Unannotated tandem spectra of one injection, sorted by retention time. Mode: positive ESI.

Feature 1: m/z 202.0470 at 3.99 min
201.113; 8
201.998; 14
202.024; 9
202.049; 100
202.148; 3

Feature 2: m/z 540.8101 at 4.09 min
132.102; 100
133.107; 32
169.134; 30
197.130; 18
217.077; 19
217.142; 15
248.917; 29
264.948; 19
268.201; 30
277.143; 18
279.169; 30
292.133; 19
294.184; 23
298.961; 15
310.142; 35
342.180; 48
381.215; 14
395.249; 44
409.194; 21
409.239; 28
413.253; 15
424.479; 18
455.290; 18
473.269; 78
474.279; 31
480.276; 26
508.284; 34
515.082; 18

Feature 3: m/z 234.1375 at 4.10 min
91.055; 45
105.068; 76
117.026; 73
117.071; 59
153.071; 54
178.080; 22
191.079; 80
192.093; 35
192.847; 52
204.123; 21
205.096; 99
217.105; 59
218.109; 100
219.109; 73

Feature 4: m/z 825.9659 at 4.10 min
141.045; 8
168.120; 8
173.125; 12
183.904; 8
195.094; 8
228.915; 11
244.130; 11
247.010; 11
254.944; 7
263.903; 28
288.161; 12
337.895; 7
355.915; 10
357.893; 11
359.120; 11
410.722; 11
419.921; 7
431.841; 8
449.927; 10
535.210; 7
561.940; 7
581.754; 7
581.931; 15
693.951; 10
694.955; 7
726.901; 9
824.358; 7
825.974; 100

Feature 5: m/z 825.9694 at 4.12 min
167.013; 7
197.127; 7
263.904; 9
265.906; 7
272.937; 7
284.128; 9
335.911; 7
337.899; 19
339.903; 7
359.905; 7
360.177; 11
419.157; 6
445.981; 6
449.925; 11
467.945; 8
469.886; 6
469.924; 11
489.933; 6
511.215; 7
511.294; 7
543.292; 10
581.929; 23
599.962; 7
621.224; 6
622.269; 7
654.357; 7
693.977; 7
825.972; 100

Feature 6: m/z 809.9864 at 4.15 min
169.143; 4
183.144; 4
211.146; 7
217.138; 6
245.137; 4
248.122; 4
279.168; 11
290.128; 4
294.178; 7
313.205; 6
313.215; 7
342.183; 9
344.176; 5
360.189; 5
376.219; 22
473.277; 100
474.280; 29
475.277; 7
537.316; 4
567.355; 4
572.342; 11
573.342; 6
610.365; 4
620.337; 6
638.357; 7
650.396; 5
723.444; 5
751.413; 8

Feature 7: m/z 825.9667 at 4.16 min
184.152; 6
189.970; 6
205.105; 7
239.154; 5
243.890; 5
245.895; 9
279.933; 6
315.894; 6
342.782; 6
358.897; 8
401.675; 6
441.995; 5
449.892; 6
450.902; 6
470.933; 6
474.921; 5
490.896; 6
502.212; 5
510.234; 6
544.221; 6
581.941; 9
601.389; 5
615.753; 5
722.779; 8
724.350; 5
772.388; 8
822.366; 6
825.969; 100

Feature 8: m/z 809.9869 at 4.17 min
116.072; 3
120.087; 4
135.113; 3
169.134; 3
211.160; 3
212.088; 3
217.131; 3
218.138; 3
245.127; 3
246.146; 3
279.167; 8
342.181; 6
360.197; 3
365.214; 5
376.227; 10
438.318; 3
473.231; 3
473.275; 100
474.204; 3
474.275; 30
475.277; 7
508.287; 4
509.313; 3
574.342; 3
605.363; 3
620.339; 5
638.349; 3
751.448; 4

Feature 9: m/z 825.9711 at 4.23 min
183.066; 6
245.892; 5
259.937; 5
261.899; 5
263.900; 5
265.911; 5
266.888; 8
267.982; 4
297.190; 5
335.901; 4
337.898; 6
358.849; 5
367.901; 5
370.945; 6
377.034; 7
383.028; 4
454.262; 6
469.894; 4
469.923; 8
474.269; 4
551.050; 5
561.926; 4
581.927; 11
583.947; 4
693.942; 5
779.935; 5
823.018; 5
825.968; 100

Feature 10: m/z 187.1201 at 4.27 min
181.952; 12
187.120; 100

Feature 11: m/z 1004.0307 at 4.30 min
171.114; 15
245.051; 23
300.148; 12
324.881; 8
451.186; 13
457.224; 7
472.289; 20
502.250; 12
527.279; 14
586.787; 19
624.273; 11
626.066; 13
697.268; 12
724.701; 27
766.353; 15
887.743; 11
922.019; 8
943.990; 100
944.926; 7
945.005; 44
949.669; 12

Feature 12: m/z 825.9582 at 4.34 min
171.969; 4
179.065; 4
226.924; 5
245.893; 13
246.977; 5
259.942; 5
261.917; 4
266.884; 5
277.909; 6
325.088; 4
329.941; 6
341.956; 5
363.200; 6
383.224; 6
411.784; 5
467.934; 4
470.931; 5
555.923; 4
561.945; 4
581.877; 4
581.926; 7
624.217; 4
693.947; 15
764.018; 4
821.947; 4
822.483; 4
823.942; 6
825.967; 100

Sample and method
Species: Staphylococcus aureus
Acquired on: maXis
Clinical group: atopic dermatitis
Extract: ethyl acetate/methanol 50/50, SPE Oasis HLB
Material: bacterial isolate extract
Data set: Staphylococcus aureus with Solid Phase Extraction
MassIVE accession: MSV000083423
